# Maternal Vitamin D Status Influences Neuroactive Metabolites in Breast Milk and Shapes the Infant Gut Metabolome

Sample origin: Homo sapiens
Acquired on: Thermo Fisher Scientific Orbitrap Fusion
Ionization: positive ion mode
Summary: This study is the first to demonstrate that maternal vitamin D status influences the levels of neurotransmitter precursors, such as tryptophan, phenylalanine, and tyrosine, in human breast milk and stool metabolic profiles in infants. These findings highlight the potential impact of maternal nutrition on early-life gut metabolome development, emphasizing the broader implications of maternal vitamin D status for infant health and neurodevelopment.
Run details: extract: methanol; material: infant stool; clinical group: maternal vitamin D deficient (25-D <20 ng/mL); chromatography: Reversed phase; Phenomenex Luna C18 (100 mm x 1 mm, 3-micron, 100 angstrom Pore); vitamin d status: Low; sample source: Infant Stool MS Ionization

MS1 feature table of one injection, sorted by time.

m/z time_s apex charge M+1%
110.5218 2164 1.9e4 - -
200.9913 2164 1.5e4 - -
130.9665 2165 1.1e5 - -
180.9898 2165 2.7e4 - -
371.2926 2165 2.3e4 - -
186.9511 2165 2.0e4 - -
158.9569 2165 1.8e4 - -
138.9909 2166 2.0e4 - -
110.5217 2166 1.7e4 - -
126.9555 2167 4.5e4 - -
372.3037 2167 1.8e4 - -
159.9618 2167 5.7e4 - -
158.9573 2168 1.8e4 - -
371.3003 2169 7.2e4 - -
232.9801 2170 4.2e4 - -
145.9296 2170 2.7e4 - -
517.2406 2170 2.1e4 - -
371.3649 2171 1.8e4 - -
217.9565 2171 1.6e4 - -
141.9833 2171 8.3e4 - -
186.9521 2172 1.8e4 - -
371.2277 2172 1.5e4 - -
372.3037 2173 1.8e4 - -
115.9641 2174 1.3e5 - -
186.9611 2174 2.5e4 - -
158.9651 2174 2.1e4 - -
110.5218 2175 1.7e4 - -
516.2374 2176 7.2e4 - -
186.9510 2177 1.9e4 - -
158.9571 2177 1.8e4 - -
371.2922 2178 2.3e4 - -
371.3290 2179 7.7e4 - -
371.2667 2179 1.6e4 - -
217.9565 2180 2.0e4 - -
294.8627 2180 4.5e4 - -
372.3036 2180 1.8e4 - -
129.9513 2180 1.7e4 - -
371.3658 2182 2.1e4 - -
186.9511 2182 1.8e4 - -
158.9573 2182 1.5e4 - -
